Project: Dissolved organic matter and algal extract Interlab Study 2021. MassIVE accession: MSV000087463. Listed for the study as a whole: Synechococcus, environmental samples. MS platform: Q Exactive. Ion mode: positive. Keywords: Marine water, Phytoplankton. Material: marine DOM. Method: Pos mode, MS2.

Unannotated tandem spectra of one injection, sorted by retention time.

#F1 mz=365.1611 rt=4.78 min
|m/z (Th)|Abund|
|---|---|
|86.0978|541|
|109.0660|421|
|120.0820|748|
|157.1022|460|
|159.1172|444|
|171.1179|430|
|173.0972|545|
|199.1132|436|
|213.0927|438|
|227.1082|437|
|288.1257|459|
|301.1126|430|
|305.1102|425|
|305.1490|456|
|319.1231|481|
|320.1523|510|
|333.1089|600|
|333.1467|1000|
|334.1319|588|
|347.1218|810|
|347.1596|831|
|348.1475|912|

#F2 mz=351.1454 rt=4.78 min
|m/z (Th)|Abund|
|---|---|
|83.0505|336|
|120.0820|390|
|124.0769|312|
|157.1024|337|
|159.0817|334|
|173.0974|378|
|185.0975|371|
|201.0918|321|
|203.1079|310|
|227.1085|336|
|245.1165|344|
|273.1213|401|
|274.1104|470|
|287.1329|463|
|288.1263|321|
|291.1334|480|
|301.1199|555|
|305.1440|422|
|306.1370|419|
|319.1310|1000|
|333.1428|818|
|334.1317|680|

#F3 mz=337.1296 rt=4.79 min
|m/z (Th)|Abund|
|---|---|
|120.0819|474|
|124.0769|481|
|145.1022|466|
|173.0973|507|
|189.0919|466|
|203.1070|451|
|213.0924|441|
|231.1009|543|
|232.0983|532|
|245.1204|449|
|246.1144|448|
|273.1158|570|
|277.1185|711|
|291.1282|641|
|292.1214|515|
|305.1150|1000|
|305.1516|582|
|318.2082|448|
|319.1254|903|
|319.1637|468|
|320.1164|640|
|320.1522|691|

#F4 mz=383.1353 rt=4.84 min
|m/z (Th)|Abund|
|---|---|
|83.0505|642|
|109.0661|672|
|147.0815|631|
|159.0816|685|
|161.0974|630|
|173.0973|643|
|185.0975|626|
|187.1132|626|
|189.0924|764|
|203.1080|737|
|215.1082|869|
|217.0869|866|
|231.1030|868|
|259.0989|899|
|273.1151|663|
|305.1060|695|
|319.1213|911|
|337.1331|719|
|349.1310|668|
|365.1293|1000|
|365.1686|639|
|366.1615|678|

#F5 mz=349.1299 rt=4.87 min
|m/z (Th)|Abund|
|---|---|
|109.0660|414|
|120.0819|395|
|122.0613|585|
|157.1024|420|
|159.0818|354|
|171.1179|376|
|173.0971|365|
|201.0917|366|
|215.1074|425|
|229.1216|363|
|243.1011|440|
|257.0929|381|
|257.1205|368|
|285.1161|394|
|289.1173|490|
|303.1282|545|
|304.1223|365|
|317.1151|720|
|317.1523|483|
|331.1292|1000|
|331.1648|480|
|332.1528|515|

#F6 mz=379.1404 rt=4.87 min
|m/z (Th)|Abund|
|---|---|
|86.0978|420|
|157.1024|356|
|173.0973|361|
|185.0975|424|
|213.0925|390|
|227.1083|461|
|229.1237|357|
|241.1235|364|
|255.1028|380|
|273.1161|389|
|274.1103|409|
|301.1135|428|
|315.1272|566|
|316.1214|636|
|319.1259|382|
|333.1396|546|
|347.1249|827|
|347.1632|1000|
|361.1366|744|
|361.1755|475|
|362.1271|368|
|362.1636|434|

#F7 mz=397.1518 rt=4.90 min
|m/z (Th)|Abund|
|---|---|
|109.0661|558|
|159.0814|539|
|173.0973|545|
|201.0925|608|
|213.0930|628|
|215.1082|582|
|217.0872|604|
|227.1084|608|
|229.1239|630|
|231.1029|649|
|245.1189|624|
|273.1146|732|
|287.1304|543|
|315.1251|636|
|319.1234|633|
|320.1164|623|
|333.1367|733|
|361.1313|783|
|365.1363|1000|
|366.1180|564|
|379.1417|969|
|380.1328|666|

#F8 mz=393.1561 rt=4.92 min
|m/z (Th)|Abund|
|---|---|
|83.0506|423|
|89.0611|520|
|107.0870|388|
|109.0661|511|
|119.0869|386|
|135.0819|391|
|137.0608|414|
|157.1023|409|
|173.0974|409|
|185.0977|413|
|227.1088|542|
|241.1237|504|
|269.1199|435|
|287.1310|450|
|315.1294|576|
|329.1422|574|
|333.1430|523|
|347.1553|551|
|357.1371|459|
|361.1416|814|
|375.1537|1000|
|376.1410|965|

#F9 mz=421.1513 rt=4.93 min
|m/z (Th)|Abund|
|---|---|
|83.0506|650|
|84.0458|460|
|86.0978|667|
|95.0505|520|
|107.0870|490|
|109.0661|556|
|111.0454|550|
|119.0870|454|
|120.0821|996|
|125.0609|456|
|144.0670|533|
|163.0767|540|
|176.0934|496|
|213.0925|460|
|343.1218|508|
|357.1383|542|
|361.1357|505|
|375.1496|521|
|389.1309|664|
|403.1424|1000|
|403.1891|563|
|404.1292|484|

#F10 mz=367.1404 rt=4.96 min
|m/z (Th)|Abund|
|---|---|
|109.0661|527|
|173.0974|577|
|187.1128|494|
|189.0924|487|
|199.1132|480|
|201.0923|579|
|203.1080|471|
|215.1081|689|
|229.0868|469|
|229.1237|536|
|243.1031|612|
|257.1191|522|
|261.1154|546|
|289.1127|610|
|303.1264|693|
|321.1374|597|
|331.1205|537|
|335.1246|1000|
|335.1634|575|
|349.1355|927|
|350.1269|635|
|350.1631|484|

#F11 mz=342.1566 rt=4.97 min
|m/z (Th)|Abund|
|---|---|
|95.0504|585|
|136.0766|996|
|147.0815|585|
|173.0972|657|
|175.0764|587|
|177.0920|618|
|182.0509|832|
|189.0924|631|
|191.1082|665|
|203.1078|580|
|205.0867|673|
|208.0303|763|
|217.0874|589|
|219.1026|829|
|247.0978|635|
|261.1141|632|
|264.1253|621|
|279.1252|767|
|307.1201|1000|
|310.1312|968|
|324.1462|861|
|325.1288|872|

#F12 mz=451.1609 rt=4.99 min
|m/z (Th)|Abund|
|---|---|
|83.0505|684|
|86.0978|594|
|95.0506|627|
|99.0454|517|
|109.0662|736|
|111.0452|555|
|113.0609|588|
|119.0865|552|
|120.0820|1000|
|121.0661|540|
|153.0559|512|
|180.1035|608|
|227.1095|531|
|327.1278|582|
|373.1336|718|
|387.1497|656|
|391.1476|567|
|405.1622|611|
|419.1418|788|
|433.1553|971|
|434.2004|598|
|451.1650|622|

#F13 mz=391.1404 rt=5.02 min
|m/z (Th)|Abund|
|---|---|
|83.0505|623|
|93.0712|572|
|95.0504|619|
|109.0660|786|
|111.0453|569|
|119.0869|615|
|121.0660|590|
|124.0770|545|
|125.0612|538|
|135.0817|528|
|149.0246|1000|
|171.1176|531|
|211.1142|612|
|241.1239|518|
|299.1332|555|
|331.1262|616|
|345.1392|659|
|359.1259|716|
|359.1642|609|
|373.1320|841|
|373.1819|743|
|374.1675|770|

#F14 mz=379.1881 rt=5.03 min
|m/z (Th)|Abund|
|---|---|
|173.0972|125|
|185.0972|132|
|201.0924|135|
|227.1079|145|
|255.1024|130|
|269.1195|131|
|273.1177|133|
|274.1104|147|
|287.1328|143|
|288.1265|140|
|315.1287|174|
|316.1209|276|
|319.1264|128|
|329.1514|196|
|333.1378|157|
|347.1241|187|
|347.1628|387|
|361.1368|268|
|361.1768|216|
|362.1266|146|
|362.1640|145|
|379.1886|1000|

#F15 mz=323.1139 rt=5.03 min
|m/z (Th)|Abund|
|---|---|
|119.0868|512|
|157.1022|418|
|159.0815|435|
|161.0972|479|
|173.0974|554|
|175.0765|504|
|175.1129|412|
|189.0922|686|
|203.1077|490|
|217.0868|531|
|217.1230|508|
|245.1203|424|
|246.1143|483|
|259.1354|420|
|273.0885|461|
|277.1109|465|
|278.1412|396|
|291.0985|645|
|291.1358|1000|
|305.1113|704|
|305.1479|706|
|306.1364|729|

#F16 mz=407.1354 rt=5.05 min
|m/z (Th)|Abund|
|---|---|
|83.0506|670|
|86.0978|573|
|109.0661|766|
|111.0453|567|
|135.0817|555|
|211.1136|690|
|213.0932|593|
|227.1084|704|
|241.1245|597|
|269.1197|590|
|301.1121|647|
|329.1060|641|
|343.1217|634|
|343.1581|556|
|347.1182|649|
|361.1739|551|
|375.1185|773|
|375.1573|822|
|389.1297|786|
|389.1761|932|
|390.1610|744|
|407.1410|1000|

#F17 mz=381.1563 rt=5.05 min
|m/z (Th)|Abund|
|---|---|
|105.0712|459|
|119.0867|406|
|157.1024|406|
|173.0975|456|
|187.1129|397|
|201.0924|464|
|215.1078|499|
|229.0872|416|
|229.1237|443|
|243.1025|423|
|257.1180|456|
|303.1278|512|
|304.1219|411|
|316.1207|420|
|317.1414|504|
|321.1415|414|
|331.1291|395|
|335.1522|407|
|345.1367|491|
|349.1414|1000|
|363.1505|816|
|364.1425|633|

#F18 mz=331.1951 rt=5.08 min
|m/z (Th)|Abund|
|---|---|
|81.0712|253|
|84.0821|93|
|86.0978|268|
|88.0406|93|
|93.0711|191|
|95.0504|119|
|95.0868|237|
|103.0402|96|
|105.0710|99|
|107.0867|192|
|109.0660|129|
|119.0867|112|
|121.0660|132|
|121.1023|118|
|123.1180|140|
|135.0813|135|
|145.1020|112|
|163.0761|122|
|173.1338|146|
|285.1519|95|
|299.1042|108|
|331.1985|1000|

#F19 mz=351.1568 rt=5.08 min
|m/z (Th)|Abund|
|---|---|
|157.1022|240|
|173.0973|228|
|185.0972|246|
|187.1132|230|
|199.1134|236|
|203.1079|244|
|227.1080|253|
|245.1170|284|
|273.1162|278|
|274.1103|245|
|277.1188|258|
|287.1309|325|
|291.1315|300|
|292.1211|282|
|305.1419|316|
|306.1371|258|
|315.1255|235|
|319.1304|555|
|320.1156|270|
|333.1404|466|
|334.1317|456|
|351.1548|1000|

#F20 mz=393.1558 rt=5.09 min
|m/z (Th)|Abund|
|---|---|
|83.0505|461|
|95.0505|492|
|109.0660|438|
|119.0867|434|
|157.1021|424|
|201.0922|417|
|213.0930|452|
|215.1082|408|
|227.1080|533|
|241.1242|539|
|255.1031|430|
|269.1194|497|
|287.1311|581|
|294.2451|586|
|315.1277|591|
|329.1413|611|
|333.1424|546|
|347.1541|632|
|357.1349|485|
|361.1405|804|
|375.1527|1000|
|376.1383|643|

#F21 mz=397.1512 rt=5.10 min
|m/z (Th)|Abund|
|---|---|
|109.0661|524|
|161.0974|533|
|189.0925|528|
|203.1080|531|
|213.0928|520|
|215.1084|574|
|217.0870|530|
|227.1086|541|
|229.1240|597|
|231.1026|635|
|245.1187|591|
|259.0981|513|
|273.1144|726|
|301.1095|685|
|315.1254|541|
|319.1219|645|
|333.1366|717|
|361.1309|637|
|365.1349|669|
|379.1445|1000|
|380.1328|508|
|397.1568|721|

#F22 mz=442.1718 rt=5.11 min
|m/z (Th)|Abund|
|---|---|
|83.0506|682|
|86.0978|625|
|95.0505|709|
|104.1081|527|
|109.0660|711|
|111.0454|548|
|184.0748|637|
|201.0926|521|
|215.1082|573|
|217.0872|579|
|227.1093|517|
|231.1029|510|
|243.1037|576|
|259.0984|533|
|301.1095|570|
|329.1039|538|
|347.1152|650|
|361.1302|562|
|379.1404|614|
|389.1194|539|
|407.1305|1000|
|425.1414|627|

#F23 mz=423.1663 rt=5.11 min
|m/z (Th)|Abund|
|---|---|
|69.0349|432|
|83.0506|423|
|86.0978|1000|
|95.0505|476|
|97.0662|436|
|109.0662|480|
|120.0821|672|
|123.0816|421|
|124.0767|400|
|201.0920|421|
|215.1087|542|
|227.1088|430|
|285.1151|419|
|299.1305|408|
|345.1391|617|
|359.1556|521|
|387.1471|433|
|391.1508|666|
|392.1343|401|
|405.1638|829|
|406.1491|567|
|423.1719|819|

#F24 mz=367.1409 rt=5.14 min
|m/z (Th)|Abund|
|---|---|
|109.0662|553|
|119.0868|531|
|145.1023|559|
|157.1026|533|
|159.0818|623|
|173.0975|652|
|189.0923|564|
|201.0924|754|
|215.1081|739|
|229.0869|561|
|229.1236|590|
|243.1028|722|
|261.1150|592|
|275.1307|626|
|289.1110|573|
|303.1262|843|
|321.1375|636|
|331.1206|535|
|335.1245|1000|
|349.1334|996|
|350.1274|585|
|350.1635|540|

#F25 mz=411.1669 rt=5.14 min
|m/z (Th)|Abund|
|---|---|
|83.0505|590|
|95.0505|535|
|109.0661|595|
|189.0927|575|
|201.0926|595|
|213.0927|543|
|215.1084|566|
|227.1087|594|
|231.1033|548|
|241.1242|566|
|243.1033|602|
|269.1195|550|
|273.1147|606|
|287.1303|601|
|315.1262|600|
|329.1408|553|
|347.1523|634|
|375.1476|706|
|379.1543|750|
|393.1635|1000|
|394.1518|728|
|411.1715|758|

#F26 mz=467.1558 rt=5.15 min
|m/z (Th)|Abund|
|---|---|
|83.0505|491|
|84.0458|434|
|93.0713|481|
|95.0505|549|
|97.0661|429|
|99.0455|469|
|109.0661|506|
|111.0454|425|
|120.0821|1000|
|121.0662|480|
|135.0820|432|
|137.0608|428|
|147.0816|431|
|159.0819|491|
|163.0766|459|
|167.0719|426|
|173.0972|501|
|180.1032|744|
|189.0922|435|
|197.0977|437|
|389.1237|479|
|449.1422|447|

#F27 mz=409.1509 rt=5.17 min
|m/z (Th)|Abund|
|---|---|
|95.0505|467|
|109.0662|504|
|173.0973|575|
|201.0923|523|
|215.1080|544|
|227.1085|482|
|229.1239|480|
|243.1029|507|
|257.1182|556|
|271.0995|465|
|285.1147|616|
|299.1306|548|
|303.1277|484|
|313.1097|498|
|331.1222|624|
|345.1368|673|
|349.1366|533|
|363.1495|600|
|373.1280|512|
|377.1342|741|
|391.1419|1000|
|392.1815|481|

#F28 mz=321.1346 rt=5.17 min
|m/z (Th)|Abund|
|---|---|
|124.0769|491|
|145.1022|382|
|157.1023|400|
|159.0817|372|
|159.1179|379|
|171.1179|443|
|173.0974|507|
|187.1131|462|
|201.0919|503|
|215.1070|584|
|229.1220|431|
|244.0982|400|
|247.1087|373|
|257.1182|469|
|261.1219|502|
|275.1312|549|
|276.1265|394|
|289.1201|933|
|289.1562|1000|
|290.1410|593|
|303.1320|784|
|304.1215|549|

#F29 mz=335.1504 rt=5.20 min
|m/z (Th)|Abund|
|---|---|
|93.0712|470|
|109.0661|440|
|145.1023|496|
|157.1023|554|
|159.1180|457|
|171.1181|510|
|173.0974|549|
|185.0973|419|
|187.1130|534|
|201.0922|545|
|215.1081|636|
|229.0861|423|
|229.1229|654|
|243.1381|422|
|257.1216|431|
|271.1353|581|
|275.1354|471|
|289.1107|430|
|289.1468|644|
|303.1360|1000|
|317.1449|973|
|318.1366|642|

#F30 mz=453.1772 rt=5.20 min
|m/z (Th)|Abund|
|---|---|
|83.0505|1000|
|95.0505|883|
|109.0662|958|
|116.0718|768|
|123.0816|713|
|125.0610|802|
|136.0767|727|
|163.0763|718|
|164.1082|945|
|213.0922|791|
|215.1081|776|
|220.1350|948|
|227.1087|967|
|245.1162|835|
|269.1205|857|
|329.1424|711|
|357.1365|832|
|375.1521|718|
|417.1607|761|
|421.1673|761|
|435.1762|827|
|453.1740|950|

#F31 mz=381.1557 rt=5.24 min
|m/z (Th)|Abund|
|---|---|
|83.0506|421|
|105.0712|1000|
|109.0661|468|
|119.0867|725|
|159.0815|431|
|173.0973|482|
|201.0926|486|
|215.1082|529|
|229.1236|515|
|243.1027|590|
|257.1185|615|
|285.1145|468|
|303.1276|562|
|304.1219|424|
|317.1417|538|
|322.1395|680|
|331.1279|498|
|335.1528|453|
|345.1370|540|
|349.1413|921|
|363.1488|833|
|364.1415|561|

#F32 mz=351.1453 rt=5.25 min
|m/z (Th)|Abund|
|---|---|
|83.0506|529|
|109.0660|518|
|157.1022|527|
|173.0974|685|
|185.0976|616|
|187.1134|584|
|199.1133|557|
|203.1080|639|
|217.1235|545|
|227.1088|572|
|231.1014|578|
|245.1179|763|
|259.1351|549|
|273.1159|574|
|274.1102|661|
|287.1306|885|
|305.1425|638|
|306.1370|600|
|319.1304|1000|
|320.1159|672|
|333.1389|965|
|334.1315|857|

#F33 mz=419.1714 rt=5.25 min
|m/z (Th)|Abund|
|---|---|
|69.0348|656|
|83.0506|795|
|93.0711|722|
|95.0505|725|
|97.0662|649|
|99.0454|717|
|105.0711|747|
|109.0660|1000|
|119.0867|757|
|121.0661|785|
|123.0819|675|
|125.0609|656|
|137.0608|682|
|147.0816|653|
|151.0768|632|
|159.0817|640|
|175.0766|649|
|355.1605|685|
|359.1612|645|
|373.1741|626|
|387.1608|751|
|401.1719|924|

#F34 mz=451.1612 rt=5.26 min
|m/z (Th)|Abund|
|---|---|
|83.0506|873|
|86.0978|839|
|95.0504|1000|
|107.0867|678|
|109.0660|916|
|111.0453|832|
|119.0869|694|
|121.0660|718|
|123.0817|696|
|135.0816|807|
|147.0817|685|
|163.0762|640|
|213.0930|738|
|227.1091|660|
|245.1158|676|
|327.1266|788|
|355.1190|646|
|373.1323|727|
|391.1457|664|
|405.1607|650|
|433.1481|771|
|451.1621|793|

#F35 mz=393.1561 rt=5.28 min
|m/z (Th)|Abund|
|---|---|
|83.0506|426|
|86.0978|556|
|107.0869|408|
|109.0661|499|
|171.1182|405|
|199.1133|417|
|201.0926|403|
|213.0929|506|
|215.1083|461|
|227.1086|521|
|241.1242|539|
|255.1033|480|
|269.1205|463|
|287.1316|511|
|315.1285|513|
|329.1423|646|
|333.1422|545|
|347.1549|599|
|357.1356|468|
|361.1411|651|
|375.1512|1000|
|376.1401|442|

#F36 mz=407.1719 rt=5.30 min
|m/z (Th)|Abund|
|---|---|
|83.0506|579|
|95.0505|545|
|109.0661|527|
|120.0821|640|
|135.0815|643|
|157.1025|516|
|159.0817|573|
|201.1259|553|
|213.0932|523|
|227.1094|500|
|241.1244|493|
|255.1025|512|
|255.1401|488|
|283.1351|543|
|301.1106|526|
|315.1292|501|
|329.1428|547|
|343.1215|495|
|343.1575|507|
|375.1606|642|
|389.1710|1000|
|390.1603|724|

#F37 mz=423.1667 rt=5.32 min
|m/z (Th)|Abund|
|---|---|
|72.0822|742|
|83.0506|471|
|86.0978|632|
|95.0505|480|
|109.0661|466|
|120.0821|973|
|135.0815|432|
|173.0976|420|
|180.1035|751|
|211.1139|438|
|215.1410|446|
|239.1094|436|
|253.1240|507|
|271.1359|417|
|299.1312|616|
|345.1411|585|
|359.1552|486|
|363.1533|447|
|387.1483|442|
|391.1511|754|
|405.1629|1000|
|406.1489|496|

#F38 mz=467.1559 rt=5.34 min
|m/z (Th)|Abund|
|---|---|
|83.0505|582|
|84.0457|543|
|95.0505|560|
|98.0613|698|
|99.0454|509|
|109.0660|759|
|116.0718|608|
|120.0821|529|
|121.0660|483|
|125.0610|481|
|135.0815|525|
|159.0814|455|
|163.0765|565|
|180.1032|490|
|215.1085|461|
|227.1079|477|
|241.1214|1000|
|255.1033|454|
|259.1324|530|
|269.1173|883|
|449.1483|449|
|450.1869|458|

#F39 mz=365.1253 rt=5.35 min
|m/z (Th)|Abund|
|---|---|
|86.0979|526|
|109.0661|489|
|120.0821|571|
|171.1180|491|
|173.0974|550|
|201.0926|470|
|213.1292|475|
|215.1083|480|
|217.0868|460|
|227.1084|582|
|241.1241|585|
|259.1358|469|
|273.1170|479|
|287.1317|528|
|301.1465|574|
|305.1460|528|
|319.1580|558|
|329.1417|507|
|333.1457|1000|
|347.1173|487|
|347.1552|952|
|348.1476|609|

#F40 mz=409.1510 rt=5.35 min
|m/z (Th)|Abund|
|---|---|
|83.0505|502|
|109.0661|490|
|127.0403|489|
|135.0816|475|
|173.0974|538|
|215.1082|584|
|227.1086|463|
|243.1032|584|
|257.1184|511|
|285.1146|679|
|299.1302|470|
|303.1267|555|
|313.1094|511|
|331.1215|715|
|345.1357|726|
|349.1357|470|
|363.1475|594|
|373.1280|478|
|377.1321|708|
|391.1400|902|
|392.1807|462|
|409.1567|1000|

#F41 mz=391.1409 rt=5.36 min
|m/z (Th)|Abund|
|---|---|
|83.0505|405|
|86.0977|448|
|93.0712|334|
|95.0505|356|
|109.0660|404|
|114.0928|413|
|119.0867|338|
|149.0247|629|
|157.1025|364|
|201.0924|332|
|215.1082|367|
|285.1154|415|
|299.1313|349|
|313.1106|340|
|331.1244|330|
|345.1365|513|
|359.1227|344|
|359.1618|375|
|373.1284|485|
|373.1784|479|
|374.1670|347|
|391.1458|1000|

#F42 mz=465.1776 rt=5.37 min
|m/z (Th)|Abund|
|---|---|
|69.0349|579|
|83.0505|678|
|84.0457|634|
|95.0505|856|
|98.0614|711|
|99.0453|572|
|107.0868|566|
|109.0661|745|
|116.0719|598|
|120.0821|675|
|121.0662|595|
|124.0771|573|
|135.0816|637|
|137.0609|571|
|173.0974|578|
|180.1035|636|
|241.1220|1000|
|269.1170|710|
|387.1520|563|
|415.1498|678|
|433.1619|845|
|447.1732|978|

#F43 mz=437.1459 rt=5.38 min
|m/z (Th)|Abund|
|---|---|
|83.0505|475|
|86.0978|679|
|95.0505|490|
|99.0453|413|
|107.0868|427|
|109.0661|474|
|120.0820|1000|
|173.0975|433|
|176.0933|856|
|227.1089|509|
|239.1093|440|
|285.1150|441|
|313.1106|480|
|313.1462|445|
|359.1112|463|
|359.1580|415|
|373.1280|534|
|401.1683|449|
|405.1721|695|
|419.1366|431|
|419.1863|647|
|437.1470|432|

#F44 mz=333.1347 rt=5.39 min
|m/z (Th)|Abund|
|---|---|
|81.0713|587|
|93.0712|582|
|107.0867|722|
|109.0661|721|
|119.0866|590|
|157.1025|776|
|163.0764|562|
|171.1182|699|
|173.0971|564|
|185.0971|820|
|199.1135|735|
|213.0924|680|
|227.1081|915|
|241.1240|722|
|259.1358|597|
|273.1178|753|
|287.1310|957|
|301.1187|1000|
|315.1292|714|
|315.1635|567|
|316.1213|598|
|316.1576|623|

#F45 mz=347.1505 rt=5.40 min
|m/z (Th)|Abund|
|---|---|
|83.0506|504|
|93.0712|481|
|95.0505|459|
|99.0454|1000|
|107.0868|507|
|109.0660|521|
|119.0866|454|
|121.0660|503|
|135.0815|512|
|145.1024|480|
|157.1024|558|
|171.1180|545|
|213.0928|496|
|213.1284|469|
|227.1075|495|
|241.1248|699|
|283.1348|445|
|287.1335|463|
|301.1463|689|
|315.1339|576|
|329.1428|680|
|330.1378|531|

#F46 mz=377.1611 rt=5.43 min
|m/z (Th)|Abund|
|---|---|
|81.0712|495|
|83.0505|496|
|109.0660|653|
|119.0868|504|
|135.0816|536|
|157.1026|564|
|173.0972|495|
|211.1134|576|
|215.1081|479|
|225.1291|488|
|227.1088|483|
|243.1028|552|
|257.1173|534|
|271.1354|591|
|285.1512|476|
|299.1313|487|
|313.1451|692|
|317.1447|527|
|331.1570|706|
|345.1453|818|
|359.1557|1000|
|360.1480|691|

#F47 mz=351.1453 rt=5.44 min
|m/z (Th)|Abund|
|---|---|
|157.1024|625|
|173.0974|555|
|185.0975|576|
|189.0916|614|
|199.1132|551|
|203.1079|611|
|213.0929|553|
|227.1084|735|
|231.1024|653|
|241.1241|569|
|245.1184|769|
|259.1352|670|
|273.1152|733|
|274.1105|597|
|287.1303|923|
|291.1282|625|
|305.1416|780|
|315.1253|588|
|319.1269|669|
|320.1159|707|
|333.1376|1000|
|334.1317|729|

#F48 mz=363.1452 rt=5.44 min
|m/z (Th)|Abund|
|---|---|
|83.0505|470|
|93.0712|475|
|95.0505|448|
|105.0711|553|
|109.0661|542|
|119.0867|531|
|120.0821|491|
|147.1180|506|
|211.1140|473|
|215.1081|505|
|229.1237|546|
|239.1095|448|
|243.1019|497|
|257.1179|677|
|271.1362|575|
|285.1169|455|
|299.1315|657|
|303.1311|596|
|317.1431|768|
|331.1300|740|
|345.1411|1000|
|345.2217|584|

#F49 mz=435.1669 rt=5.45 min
|m/z (Th)|Abund|
|---|---|
|81.0712|451|
|83.0505|571|
|93.0712|521|
|95.0505|563|
|109.0660|572|
|111.0452|443|
|119.0867|457|
|120.0820|437|
|121.0661|434|
|123.0816|435|
|135.0815|433|
|241.1239|447|
|269.1198|473|
|283.1357|436|
|329.1427|451|
|357.1363|455|
|371.1545|494|
|375.1505|438|
|389.1673|482|
|403.1475|589|
|417.1609|991|
|435.1651|1000|

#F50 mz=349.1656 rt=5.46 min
|m/z (Th)|Abund|
|---|---|
|107.0868|406|
|123.1180|535|
|141.0741|393|
|145.1024|401|
|157.1022|380|
|159.0815|399|
|171.1179|376|
|187.1131|388|
|201.0920|495|
|215.1083|462|
|229.1239|456|
|243.1019|418|
|243.1397|386|
|257.1177|392|
|285.1507|389|
|303.1257|512|
|303.1621|380|
|317.1143|1000|
|317.1508|443|
|331.1226|437|
|331.1583|582|
|332.1524|471|

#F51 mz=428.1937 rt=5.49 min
|m/z (Th)|Abund|
|---|---|
|83.0505|569|
|95.0504|551|
|109.0661|600|
|111.0452|464|
|135.0816|476|
|163.0766|456|
|173.0971|461|
|187.0766|452|
|189.0921|477|
|201.0926|485|
|217.0872|467|
|231.1026|460|
|243.1029|475|
|273.1153|471|
|287.1311|487|
|315.1258|606|
|333.1367|583|
|347.1527|643|
|375.1477|537|
|393.1610|1000|
|411.1735|584|
|428.1918|521|

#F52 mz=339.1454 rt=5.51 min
|m/z (Th)|Abund|
|---|---|
|69.0712|553|
|109.0659|501|
|117.0558|1000|
|119.0867|497|
|145.1022|494|
|147.0817|509|
|159.0817|502|
|173.0975|697|
|177.0923|499|
|187.1128|595|
|201.0926|577|
|215.1083|604|
|219.1021|561|
|233.1181|715|
|261.1154|715|
|262.1109|669|
|275.1308|699|
|290.1058|563|
|293.1415|564|
|308.1149|718|
|321.1379|685|
|322.1330|546|

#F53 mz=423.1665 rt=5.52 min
|m/z (Th)|Abund|
|---|---|
|83.0505|507|
|86.0978|698|
|93.0711|473|
|95.0505|498|
|109.0661|536|
|120.0820|493|
|201.0929|502|
|211.1141|512|
|215.1082|532|
|241.1243|495|
|243.1029|520|
|257.1191|475|
|285.1150|509|
|299.1303|577|
|327.1254|553|
|345.1380|589|
|359.1543|614|
|377.1653|542|
|391.1538|589|
|405.1615|1000|
|406.1483|554|
|423.1673|968|

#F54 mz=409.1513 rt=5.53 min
|m/z (Th)|Abund|
|---|---|
|109.0661|635|
|173.0974|577|
|199.1133|553|
|211.1134|563|
|215.1085|741|
|218.0827|1000|
|227.1093|570|
|229.1240|589|
|243.1034|749|
|246.0779|654|
|257.1190|698|
|271.0991|582|
|285.1147|849|
|299.1310|546|
|303.1261|720|
|313.1096|665|
|331.1212|726|
|345.1367|688|
|363.1479|709|
|377.1276|579|
|391.1381|992|
|409.1498|874|

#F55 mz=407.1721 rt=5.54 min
|m/z (Th)|Abund|
|---|---|
|83.0506|713|
|93.0712|624|
|95.0505|728|
|107.0869|706|
|109.0660|704|
|119.0866|699|
|123.0818|610|
|135.0816|605|
|159.0818|604|
|161.0972|591|
|211.1143|590|
|227.1089|864|
|241.1243|690|
|243.1034|595|
|255.1027|616|
|269.1198|684|
|283.1350|757|
|329.1418|679|
|343.1574|857|
|375.1584|696|
|389.1692|1000|
|390.1580|669|

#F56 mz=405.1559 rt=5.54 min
|m/z (Th)|Abund|
|---|---|
|83.0506|785|
|93.0712|830|
|95.0503|710|
|99.0452|643|
|105.0710|626|
|107.0869|656|
|109.0662|960|
|111.0453|622|
|119.0867|662|
|121.0661|711|
|133.1022|713|
|157.1025|648|
|169.1025|631|
|199.1136|635|
|239.1094|645|
|253.1258|656|
|299.1316|713|
|341.1420|713|
|345.1379|718|
|359.1539|725|
|373.1383|700|
|387.1487|1000|

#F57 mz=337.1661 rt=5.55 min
|m/z (Th)|Abund|
|---|---|
|119.0867|660|
|159.1182|649|
|161.0972|690|
|173.0975|730|
|185.0973|645|
|187.1130|641|
|189.0923|837|
|203.1080|816|
|217.0873|759|
|217.1233|721|
|231.1025|1000|
|245.1165|675|
|259.0992|750|
|273.1151|733|
|273.1506|642|
|277.1127|708|
|291.1263|715|
|305.1125|663|
|306.1364|638|
|319.1222|835|
|319.1583|796|
|320.1529|729|

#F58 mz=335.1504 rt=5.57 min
|m/z (Th)|Abund|
|---|---|
|107.0869|438|
|120.0587|503|
|157.1023|473|
|159.0817|405|
|164.0718|854|
|171.1181|422|
|173.0975|585|
|187.1132|480|
|196.0985|551|
|201.0923|513|
|215.1080|537|
|229.1236|629|
|243.1015|410|
|243.1387|437|
|257.1217|453|
|258.1154|412|
|271.1353|572|
|275.1332|523|
|289.1467|679|
|303.1354|1000|
|317.1436|751|
|318.1375|442|

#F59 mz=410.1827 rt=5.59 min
|m/z (Th)|Abund|
|---|---|
|83.0505|627|
|95.0505|621|
|109.0661|604|
|157.1024|578|
|173.0973|588|
|213.0930|597|
|215.1083|626|
|218.0826|616|
|227.1083|750|
|241.1246|654|
|243.1031|642|
|269.1191|634|
|273.1149|620|
|287.1303|709|
|315.1254|636|
|329.1405|716|
|333.1372|578|
|347.1519|798|
|375.1467|1000|
|392.1782|609|
|393.1588|941|
|410.1790|667|

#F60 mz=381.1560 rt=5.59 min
|m/z (Th)|Abund|
|---|---|
|69.0713|372|
|109.0661|360|
|119.0868|376|
|138.0561|763|
|157.1021|377|
|164.0717|1000|
|173.0973|424|
|187.1131|353|
|196.0983|604|
|201.0924|366|
|215.1080|494|
|229.1235|441|
|243.1025|391|
|257.1187|461|
|285.1147|374|
|303.1272|478|
|317.1416|449|
|335.1536|351|
|345.1357|398|
|349.0968|350|
|349.1400|573|
|363.1484|804|
